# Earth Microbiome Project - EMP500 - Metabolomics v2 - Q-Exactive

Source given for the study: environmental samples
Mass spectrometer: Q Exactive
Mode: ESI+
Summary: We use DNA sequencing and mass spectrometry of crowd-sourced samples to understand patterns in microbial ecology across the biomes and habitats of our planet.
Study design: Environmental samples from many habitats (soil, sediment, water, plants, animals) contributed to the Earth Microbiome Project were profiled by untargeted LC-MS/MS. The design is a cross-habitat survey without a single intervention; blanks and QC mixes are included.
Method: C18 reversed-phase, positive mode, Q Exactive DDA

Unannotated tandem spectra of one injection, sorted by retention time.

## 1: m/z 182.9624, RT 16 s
69.0732:73 105.1034:72 116.9884:90 134.9988:959 153.0089:579 162.9936:999 172.9770:142

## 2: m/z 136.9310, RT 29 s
56.9652:999 92.0574:465 110.0348:363 119.0353:428 136.9308:468

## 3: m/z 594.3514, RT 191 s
52.9992:51 77.0055:95 95.0159:653 121.0319:89 145.0681:225 147.0472:999 165.0577:192 191.0729:247 251.2733:65 300.6942:85 402.3336:72

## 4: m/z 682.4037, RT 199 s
77.0055:107 89.0598:79 95.0158:654 113.0257:45 114.1419:38 121.0314:90 145.0678:193 145.1849:41 147.0471:999 165.0577:194 189.0942:81 191.0729:293 191.0880:44 270.1607:45 556.9589:51 647.3939:57

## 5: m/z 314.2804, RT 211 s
100.0755:551 184.1692:367 198.1852:98 298.0239:62 314.2798:999

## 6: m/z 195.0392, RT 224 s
58.0656:147 59.0688:129 63.0938:70 84.9598:102 135.0441:437 136.0473:999

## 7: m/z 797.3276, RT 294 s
51.9529:40 75.1096:41 89.0960:45 98.9667:61 102.0074:43 119.0495:98 147.0439:999 267.1706:53 279.0994:50 303.0646:198 307.9197:53 335.0907:542 367.1169:879

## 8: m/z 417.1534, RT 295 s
74.0869:12 77.0358:14 90.9766:712 115.9168:12 159.0087:14 167.0703:112 173.0594:31 181.0493:73 184.8112:15 189.0859:999 191.0699:43 207.0993:14 269.0671:18 305.0366:19 367.1758:69 417.1540:142

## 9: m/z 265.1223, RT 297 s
56.9653:63 69.0336:11 119.0489:13 128.9534:21 183.0693:18 201.0795:133 219.0903:999 237.1009:798 242.1064:56 260.1167:23

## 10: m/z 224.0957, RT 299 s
56.9653:158 176.9075:22 183.0694:31 201.0792:121 219.0903:999

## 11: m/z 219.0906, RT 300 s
131.0507:280 131.0849:314 153.8867:307 163.0753:999 219.0898:661

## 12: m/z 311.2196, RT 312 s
155.8064:66 209.1176:215 219.9603:74 237.1115:234 311.2198:999

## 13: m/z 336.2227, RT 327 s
80.8793:53 202.1262:106 204.9211:67 225.1095:66 234.0101:59 243.7804:61 336.2206:999

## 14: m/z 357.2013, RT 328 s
65.0614:29 217.0805:67 229.0810:48 233.7397:35 245.1121:47 247.0923:171 274.8238:38 339.1901:107 357.2010:999

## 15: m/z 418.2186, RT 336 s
119.0855:999 120.0888:849 120.1542:30 121.0921:230 122.0954:41 172.2038:29 201.1115:78 331.8865:31 401.2166:75

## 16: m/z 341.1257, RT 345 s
144.0806:131 154.0627:20 166.0629:66 198.0524:999 249.9853:10 341.1259:988

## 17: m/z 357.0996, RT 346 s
80.0853:247 90.9766:311 112.9582:259 161.1340:236 217.0813:999 243.0947:255 257.1125:355 357.1011:870

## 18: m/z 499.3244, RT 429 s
56.9155:61 89.0597:66 187.0105:76 244.0098:83 248.8844:74 299.0612:470 300.0619:151 313.3040:80 401.3556:77 499.3210:999

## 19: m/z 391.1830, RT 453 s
53.9070:26 55.9702:25 90.9766:52 146.9480:32 149.0240:160 203.8192:41 323.1955:999 334.9615:38 363.2683:37

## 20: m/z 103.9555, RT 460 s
58.0655:693 60.0812:69 62.9294:999 97.0075:56

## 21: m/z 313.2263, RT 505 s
57.0703:124 71.0858:122 77.9275:63 88.0125:59 95.0853:83 141.1681:62 243.1342:62 313.2264:999

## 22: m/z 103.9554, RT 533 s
58.0656:377 60.0812:33 61.0400:20 62.9294:999

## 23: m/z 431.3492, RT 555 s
50.9732:50 58.9003:59 90.9765:565 120.8337:61 141.1160:66 158.9637:424 189.0498:67 226.9514:450 431.3494:999

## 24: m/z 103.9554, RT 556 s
58.0656:446 60.0812:69 62.0711:29 62.9294:999 64.0150:28 72.9572:34 85.0172:32

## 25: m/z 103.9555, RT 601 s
50.0374:55 62.9295:999 74.6247:61

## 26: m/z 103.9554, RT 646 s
56.0026:55 58.0656:154 60.0811:88 62.9294:999 67.0579:58 98.0854:65

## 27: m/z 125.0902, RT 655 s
59.9150:57 97.0685:64 103.8817:63 125.0903:999

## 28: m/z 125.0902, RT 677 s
52.6188:54 53.0916:60 57.2181:70 109.0078:67 114.2381:73 125.0904:999

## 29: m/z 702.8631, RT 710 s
90.9766:448 158.9640:539 161.0540:17 177.8277:16 193.1927:16 226.9514:999 268.9722:17 294.9395:37 312.8643:17 327.8049:20 362.9252:135 430.9101:26

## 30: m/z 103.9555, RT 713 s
58.0656:145 60.0812:33 62.9294:999 97.0076:11 103.9556:19
